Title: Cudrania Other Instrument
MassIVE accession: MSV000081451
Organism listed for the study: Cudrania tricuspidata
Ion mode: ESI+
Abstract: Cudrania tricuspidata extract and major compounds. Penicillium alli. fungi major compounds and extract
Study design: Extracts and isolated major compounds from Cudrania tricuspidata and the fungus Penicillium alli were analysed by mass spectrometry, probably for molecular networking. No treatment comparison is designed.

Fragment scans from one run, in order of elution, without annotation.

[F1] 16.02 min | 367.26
Strong, above 15% of base peak: 295.14,349.26 | Weak, below 15%: 311.18

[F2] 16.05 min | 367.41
Strong, above 15% of base peak: 313.18,314.27,325.17,339.22,349.24,350.23,352.20,353.31 | Weak, below 15%: 218.16,219.11,295.20,297.23,307.17,311.31,321.27,326.26,334.22,335.29,337.27,338.25,340.32

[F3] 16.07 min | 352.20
Strong, above 15% of base peak: 337.26,338.26 | Weak, below 15%: 203.16,218.07,219.06,236.21,295.31,296.28,298.21,309.30,310.24,323.22,324.27,334.27

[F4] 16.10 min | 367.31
Strong, above 15% of base peak: 313.19,314.21,325.20,339.24,349.24,350.33,352.20,353.32 | Weak, below 15%: 218.13,219.15,297.17,301.24,307.26,311.21,317.21,321.22,326.27,334.21,335.28,337.31,338.25,340.35

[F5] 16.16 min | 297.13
Strong, above 15% of base peak: 164.90,269.16,282.12 | Weak, below 15%: 133.00,135.01,185.00,213.21,223.11,241.10,254.14,255.18,273.19,279.22,297.22

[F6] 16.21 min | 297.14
Strong, above 15% of base peak: 165.00,269.22,282.13 | Weak, below 15%: 133.02,134.97,185.17,213.10,241.19,254.12,297.25

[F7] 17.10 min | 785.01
Strong, above 15% of base peak: 502.52,522.49,599.73,749.35 | Weak, below 15%: 307.11,365.43,366.37,394.61,404.31,407.23,423.55,439.53,504.63,520.52,521.34,531.28,558.05,561.71,576.09,600.39,616.51,675.98,682.58,725.07,738.27,739.39,746.62,767.55

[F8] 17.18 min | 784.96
Strong, above 15% of base peak: 502.62,522.59,599.87 | Weak, below 15%: 299.46,377.32,439.53,504.53,505.75,520.96,549.01,685.46,686.97,699.83,729.75,766.72,767.65

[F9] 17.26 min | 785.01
Strong, above 15% of base peak: 504.81,599.77 | Weak, below 15%: 389.56,425.17,495.71,502.48,508.80,510.44,520.67,522.68,534.57,601.95,716.72,717.72,724.98,728.46,741.71,756.16,766.91,767.71

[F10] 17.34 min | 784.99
Strong, above 15% of base peak: 599.81 | Weak, below 15%: 425.66,482.48,488.68,502.51,504.58,511.70,521.00,522.56,658.58,689.36,710.63,728.20,747.21

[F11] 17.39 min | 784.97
Strong, above 15% of base peak: 522.58,599.90,766.65 | Weak, below 15%: 393.62,435.59,439.46,488.15,502.62,504.55,520.31,521.01,601.68,668.83,684.48,685.62,722.77,728.22,729.68,738.51,748.76,756.48

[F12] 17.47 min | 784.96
Strong, above 15% of base peak: 504.61,599.78 | Weak, below 15%: 381.54,488.86,502.61,507.46,520.33,522.31,580.76,589.63,601.88,669.84,686.01,686.77,717.24,742.08,766.76,767.64

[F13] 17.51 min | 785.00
Strong, above 15% of base peak: 502.60,599.86 | Weak, below 15%: 358.02,439.61,485.39,504.57,520.64,522.72,601.97,626.19,662.83,710.68,741.01,766.91

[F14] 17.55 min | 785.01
Strong, above 15% of base peak: 502.71,504.60,599.82 | Weak, below 15%: 393.77,461.67,520.74,522.52,570.65,711.63,717.12,743.22,765.91,767.90

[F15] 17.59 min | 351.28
Strong, above 15% of base peak: 333.24,334.29,336.25 | Weak, below 15%: 133.95,148.92,175.03,177.06,189.09,201.10,203.12,218.12,262.16,277.30,295.22,297.14,304.22,305.28,309.32,318.29,319.22,321.12,322.20,323.22,335.19,337.34

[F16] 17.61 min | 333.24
Strong, above 15% of base peak: 171.08,200.05,201.07,227.14,277.27,300.21,301.19,318.33,319.23,333.27 | Weak, below 15%: 168.82,172.15,197.03,202.06,218.08,219.28,228.20,245.24,246.09,273.26,278.17,290.13,291.41,302.25,303.44,305.30,315.16,317.61

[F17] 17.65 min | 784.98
Strong, above 15% of base peak: 504.42,520.65,522.50,599.88 | Weak, below 15%: 307.28,393.57,394.67,429.40,458.43,502.62,509.97,511.83,551.91,589.98,601.75,612.76,658.91,674.77,725.39,728.46,729.72,741.80,742.75,749.00,753.76,766.81,768.09,784.69

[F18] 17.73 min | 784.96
Strong, above 15% of base peak: 504.63,599.80 | Weak, below 15%: 319.47,391.62,393.43,411.47,445.34,449.32,502.60,520.78,522.76,529.57,549.65,565.30,571.40,601.70,616.50,619.52,640.80,685.16,695.40,738.57,752.54,767.51,768.15,773.26,776.97

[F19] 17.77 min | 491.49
Strong, above 15% of base peak: 367.25,435.38 | Weak, below 15%: 311.17,313.18,353.28,436.41

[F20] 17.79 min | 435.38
Strong, above 15% of base peak: 311.12,313.26,325.15,353.24 | Weak, below 15%: 301.15,327.25,337.29,339.23,351.27,365.31,367.28,379.33,393.40,407.36

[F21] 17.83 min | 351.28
Strong, above 15% of base peak: 297.12,298.17,309.24,323.23,333.22,334.24,336.23 | Weak, below 15%: 281.14,285.27,295.18,305.25,310.30,322.19,324.21,337.36

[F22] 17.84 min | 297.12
Strong, above 15% of base peak: 165.02,269.14,282.11 | Weak, below 15%: 135.02,137.10,173.17,182.92,213.18,223.18,241.08,243.17,254.19,267.29,283.24,297.25

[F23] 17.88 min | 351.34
Strong, above 15% of base peak: 297.19,298.17,309.19,323.27,333.20,334.27,336.25 | Weak, below 15%: 281.25,285.07,294.57,295.28,305.26,310.23,322.13,324.27,337.22,351.37

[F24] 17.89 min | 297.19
Strong, above 15% of base peak: 164.87,269.17,282.20 | Weak, below 15%: 132.96,134.98,165.92,213.16,223.21,241.18,254.17,270.20,283.14,297.24

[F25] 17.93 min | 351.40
Strong, above 15% of base peak: 297.13,298.25,309.21,322.24,323.25,333.21,334.33,336.26 | Weak, below 15%: 281.15,285.24,295.26,305.27,310.24,324.33,337.27,351.32

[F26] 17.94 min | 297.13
Strong, above 15% of base peak: 164.92,282.15 | Weak, below 15%: 132.96,135.05,182.09,213.30,241.12,254.20,268.65,269.26,270.21,279.19,283.21,297.21

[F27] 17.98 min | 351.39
Strong, above 15% of base peak: 297.14,298.21,309.15,323.26,333.22,334.30,336.22 | Weak, below 15%: 281.18,285.22,295.20,305.24,310.18,322.25,324.26,337.32,351.37

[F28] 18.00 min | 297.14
Strong, above 15% of base peak: 269.15,282.23,283.19 | Weak, below 15%: 133.02,134.89,165.03,201.11,241.26,254.20,255.07,270.23,297.25

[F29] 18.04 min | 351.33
Strong, above 15% of base peak: 297.14,298.24,309.20,323.32,333.23,334.27,336.23 | Weak, below 15%: 281.20,285.19,295.17,305.34,310.29,322.26,324.31,337.33,351.33

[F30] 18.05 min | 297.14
Strong, above 15% of base peak: 164.98,269.16,282.09,283.13 | Weak, below 15%: 134.95,182.94,185.24,198.24,213.17,241.10,254.19,270.22,279.27,280.77,297.23

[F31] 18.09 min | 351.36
Strong, above 15% of base peak: 297.15,298.23,309.16,323.24,333.26,334.23,336.22 | Weak, below 15%: 281.15,282.22,285.21,295.18,305.23,307.27,310.24,322.25,324.23,337.33,351.23

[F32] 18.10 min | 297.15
Strong, above 15% of base peak: 164.97,269.19,282.14,283.20 | Weak, below 15%: 134.89,165.95,185.23,201.18,222.94,226.25,241.13,254.17,270.11,297.19

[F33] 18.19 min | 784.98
Strong, above 15% of base peak: 502.72,504.54,520.74,522.50,529.43,599.92,602.11,728.72,767.05 | Weak, below 15%: 393.20,394.74,407.74,413.54,426.38,439.57,440.61,445.45,524.78,536.72,558.54,596.95,597.64,657.50,695.82,725.20,741.43,742.65,767.89

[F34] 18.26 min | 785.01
Strong, above 15% of base peak: 393.40,502.59,504.63,522.55,539.84,599.82,601.77,726.78,728.64,729.42,766.85,767.46 | Weak, below 15%: 325.55,337.31,357.42,394.33,448.49,509.85,520.49,615.88,618.71,670.41,697.63,726.09,741.60,749.31

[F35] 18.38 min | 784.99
Strong, above 15% of base peak: 353.47,393.52,394.66,400.66,413.31,502.85,504.53,510.79,520.54,522.55,599.76,717.55,728.58,766.94,767.81 | Weak, below 15%: 276.71,439.31,507.51,510.03,524.80,539.47,578.03,598.08,601.82,619.36,727.97,729.87,770.54

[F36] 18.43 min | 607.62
Strong, above 15% of base peak: 547.54,548.63,579.53,580.54 | Weak, below 15%: 487.45,519.50,520.48,529.48,561.60,575.56,589.50,590.62

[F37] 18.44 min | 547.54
Strong, above 15% of base peak: 447.44,474.57,475.47,476.53,490.46,491.50,518.62,519.53 | Weak, below 15%: 419.45,446.63,448.53,463.51,488.47,489.64,492.53,501.43,502.48,503.45,504.57,520.63,532.51

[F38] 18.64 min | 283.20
Strong, above 15% of base peak: 88.89,132.95,177.11,195.14 | Weak, below 15%: 221.10,239.15,265.18

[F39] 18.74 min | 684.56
Strong, above 15% of base peak: 355.27,359.09,429.25,666.93 | Weak, below 15%: 269.10,284.96,298.88,325.16,341.12,343.03,358.43,445.29

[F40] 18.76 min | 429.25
Strong, above 15% of base peak: 341.23,358.95 | Weak, below 15%: 343.16,358.33

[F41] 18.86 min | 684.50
Strong, above 15% of base peak: 355.26,358.93,429.24 | Weak, below 15%: 269.02,285.07,298.99,325.08,341.14,342.99,667.08

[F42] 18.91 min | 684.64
Strong, above 15% of base peak: 355.25,358.86,429.24 | Weak, below 15%: 269.15,299.05,325.08,341.14,445.18,666.93

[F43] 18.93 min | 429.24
Strong, above 15% of base peak: 341.10,358.34,359.08 | Weak, below 15%: 343.19

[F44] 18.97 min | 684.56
Strong, above 15% of base peak: 355.28,358.95,429.22 | Weak, below 15%: 269.17,325.22,341.22,445.21,666.48,667.09

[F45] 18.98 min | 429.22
Strong, above 15% of base peak: 341.12,358.38,359.07 | Weak, below 15%: 343.16

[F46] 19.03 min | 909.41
Strong, above 15% of base peak: 281.15,298.97,325.17,341.14,355.18,358.88,371.17,429.22,445.21,446.24,519.19 | Weak, below 15%: 269.01,282.97,285.06,297.14,298.33,342.22,342.91,345.12,356.24,359.94,372.19,415.30,430.32,431.30,503.23,520.38,521.19

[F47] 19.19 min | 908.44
Strong, above 15% of base peak: 281.21,299.00,325.11,355.17,358.97,371.22,429.29,445.30,519.22 | Weak, below 15%: 265.04,269.07,283.00,285.06,297.17,341.20,343.09,344.98,357.38,358.36,415.25,430.36,447.07,503.21,521.01,638.18,727.17,728.26,830.26

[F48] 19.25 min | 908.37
Strong, above 15% of base peak: 281.14,299.03,325.13,341.15,355.25,358.82,371.25,429.22,445.30,503.26,519.27 | Weak, below 15%: 265.06,269.06,282.96,285.13,297.03,298.40,327.15,342.86,345.07,356.32,415.16,430.24,431.25,521.20,638.36,728.30,829.95

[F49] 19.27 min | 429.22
Strong, above 15% of base peak: 358.23,358.94 | Weak, below 15%: 341.19,343.12

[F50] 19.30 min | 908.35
Strong, above 15% of base peak: 281.20,298.96,325.17,355.28,358.89,371.22,429.22,445.21,503.39,519.28 | Weak, below 15%: 269.11,283.08,285.04,297.06,298.35,341.11,342.96,345.01,356.25,415.25,430.23,431.20,446.90,521.12,638.30,727.26,728.28,830.11

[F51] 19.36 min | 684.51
Strong, above 15% of base peak: 355.27,359.07,429.31 | Weak, below 15%: 269.06,298.97,325.08,341.22,358.40,667.05
